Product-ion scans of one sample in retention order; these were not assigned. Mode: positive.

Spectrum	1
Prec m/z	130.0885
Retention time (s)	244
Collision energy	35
| m/e | Rel. Int. |
| ---: | ---: |
| 70.0647 | 100 |
| 130.0856 | 11 |
//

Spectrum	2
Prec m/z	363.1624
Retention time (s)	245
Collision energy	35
| m/e | Rel. Int. |
| ---: | ---: |
| 120.0801 | 53 |
| 137.1553 | 58 |
| 286.0351 | 48 |
| 304.8211 | 49 |
| 322.2197 | 47 |
| 363.1613 | 100 |
//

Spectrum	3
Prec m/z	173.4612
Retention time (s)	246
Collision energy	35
| m/e | Rel. Int. |
| ---: | ---: |
| 70.0648 | 19 |
| 72.3341 | 9 |
| 81.7336 | 10 |
| 85.0279 | 20 |
| 118.2111 | 8 |
| 120.7795 | 8 |
| 123.0969 | 8 |
| 147.6281 | 9 |
| 150.3569 | 10 |
| 173.4593 | 100 |
//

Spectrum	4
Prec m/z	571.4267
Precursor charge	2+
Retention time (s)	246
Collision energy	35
| m/e | Rel. Int. |
| ---: | ---: |
| 133.0852 | 100 |
| 168.4389 | 16 |
| 173.4615 | 47 |
| 177.1112 | 32 |
| 179.0841 | 16 |
| 208.1390 | 17 |
| 227.1851 | 17 |
| 256.9265 | 18 |
| 301.7760 | 17 |
| 353.7527 | 20 |
| 355.3548 | 19 |
| 509.4470 | 23 |
| 659.5511 | 22 |
| 896.3957 | 22 |
| 911.0765 | 18 |
| 913.1940 | 18 |
| 997.5298 | 21 |
| 1118.0188 | 18 |
//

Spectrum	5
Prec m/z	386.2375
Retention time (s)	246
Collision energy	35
| m/e | Rel. Int. |
| ---: | ---: |
| 69.7042 | 14 |
| 109.1459 | 13 |
| 139.0867 | 11 |
| 173.4543 | 23 |
| 173.4635 | 100 |
| 184.3436 | 12 |
| 192.7657 | 12 |
| 202.1836 | 14 |
//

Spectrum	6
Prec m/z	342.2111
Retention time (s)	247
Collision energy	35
| m/e | Rel. Int. |
| ---: | ---: |
| 68.0135 | 100 |
| 110.0886 | 95 |
| 146.1933 | 87 |
| 146.9425 | 97 |
| 171.1348 | 100 |
| 214.8468 | 99 |
| 301.1792 | 96 |
| 324.1439 | 100 |
//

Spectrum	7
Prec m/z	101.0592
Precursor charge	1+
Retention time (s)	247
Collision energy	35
| m/e | Rel. Int. |
| ---: | ---: |
| 59.0488 | 100 |
| 101.0591 | 25 |
//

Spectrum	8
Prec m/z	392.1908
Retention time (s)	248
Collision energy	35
| m/e | Rel. Int. |
| ---: | ---: |
| 65.0698 | 46 |
| 87.8681 | 51 |
| 120.0802 | 72 |
| 166.9072 | 49 |
| 392.1896 | 100 |
//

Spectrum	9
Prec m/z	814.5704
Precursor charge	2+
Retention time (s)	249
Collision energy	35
| m/e | Rel. Int. |
| ---: | ---: |
| 143.9470 | 5 |
| 145.9413 | 6 |
| 147.0238 | 6 |
| 153.1775 | 6 |
| 157.0376 | 6 |
| 173.4594 | 100 |
| 177.1118 | 12 |
| 295.2358 | 7 |
| 299.2780 | 7 |
| 302.6159 | 6 |
| 339.8433 | 8 |
| 353.9745 | 8 |
| 390.6996 | 7 |
| 409.5210 | 7 |
| 461.8480 | 7 |
| 1497.9127 | 10 |
//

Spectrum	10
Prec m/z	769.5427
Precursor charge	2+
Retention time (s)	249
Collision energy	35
| m/e | Rel. Int. |
| ---: | ---: |
| 133.0853 | 100 |
| 147.1536 | 16 |
| 147.3420 | 17 |
| 147.3520 | 32 |
| 147.3615 | 40 |
| 147.3702 | 15 |
| 147.3891 | 20 |
| 147.3965 | 19 |
| 155.9227 | 17 |
| 173.4633 | 32 |
| 177.1110 | 43 |
| 202.9738 | 17 |
| 207.7519 | 18 |
| 221.1366 | 22 |
| 231.3117 | 22 |
| 448.9596 | 22 |
| 761.5258 | 22 |
| 1010.8777 | 21 |
//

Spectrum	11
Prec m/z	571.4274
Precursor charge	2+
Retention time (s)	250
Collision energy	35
| m/e | Rel. Int. |
| ---: | ---: |
| 133.0852 | 100 |
| 173.4595 | 38 |
| 177.1110 | 34 |
| 206.9508 | 13 |
| 221.1373 | 18 |
| 222.1404 | 12 |
| 256.9963 | 13 |
| 316.5366 | 13 |
| 323.8487 | 13 |
| 327.2703 | 13 |
| 344.5422 | 15 |
| 413.8644 | 14 |
| 477.4285 | 14 |
| 555.2301 | 13 |
| 582.7838 | 15 |
| 851.7954 | 14 |
| 1011.5160 | 15 |
| 1129.0323 | 14 |
//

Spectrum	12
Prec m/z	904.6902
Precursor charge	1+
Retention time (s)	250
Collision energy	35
| m/e | Rel. Int. |
| ---: | ---: |
| 116.0550 | 44 |
| 122.9906 | 39 |
| 133.0855 | 100 |
| 136.1104 | 46 |
| 168.9035 | 46 |
| 175.9647 | 62 |
| 177.1120 | 53 |
| 185.8314 | 57 |
| 252.7666 | 58 |
| 430.8607 | 60 |
| 694.9773 | 60 |
//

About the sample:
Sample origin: Homo sapiens
MS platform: Obitrap ID-X Tribrid
Method: HILIC, positive ESI, metabolomics
Decomposition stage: Fresh
Material: tibial bone
Time: 2-10 days (fresh, pre-placement)
Clinical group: deceased body donor
Data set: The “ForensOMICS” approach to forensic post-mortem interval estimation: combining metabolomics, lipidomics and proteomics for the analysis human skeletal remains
